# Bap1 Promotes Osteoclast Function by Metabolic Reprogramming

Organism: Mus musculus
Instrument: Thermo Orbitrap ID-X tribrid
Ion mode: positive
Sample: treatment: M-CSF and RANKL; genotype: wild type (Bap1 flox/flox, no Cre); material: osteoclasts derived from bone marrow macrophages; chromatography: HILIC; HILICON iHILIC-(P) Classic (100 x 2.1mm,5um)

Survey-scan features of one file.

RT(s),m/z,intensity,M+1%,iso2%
501,375.224,4.6e4,-,-
501,123.040,2.9e4,-,-
501,188.116,1.7e4,-,-
501,144.984,1.2e4,-,-
501,279.161,8.8e3,-,-
501,295.667,8.5e3,-,-
501,89.071,7.6e3,-,-
501,141.051,7.0e3,-,-
501,70.065,6.4e3,-,-
501,169.086,5.4e3,-,-
501,234.206,4.9e3,-,-
503,392.551,1.1e5,51,-
503,575.133,3.6e4,-,-
503,712.076,2.0e4,-,-
503,365.049,1.8e4,-,-
503,712.219,1.7e4,-,-
503,444.032,1.7e4,-,-
503,135.067,8.2e3,-,-
503,108.068,7.8e3,-,-
503,215.139,7.5e3,-,-
503,384.745,7.4e3,-,-
503,411.918,6.6e3,-,-
505,306.076,2.9e4,-,-
505,712.363,2.6e4,-,-
505,437.751,6.8e3,-,-
505,782.569,6.8e3,-,-
507,98.071,1.8e5,-,-
507,438.246,5.0e4,68,-
507,226.155,1.8e4,-,-
507,427.212,8.5e3,-,-
507,140.082,6.2e3,-,-
509,432.238,1.5e4,-,-
509,760.403,1.5e4,116,-
509,473.265,1.3e4,-,-
509,353.939,6.3e3,-,-
509,150.091,5.4e3,-,-
509,181.122,5.2e3,-,-
511,104.113,2.0e4,-,-
511,392.915,8.6e3,-,-
511,104.133,8.2e3,-,-
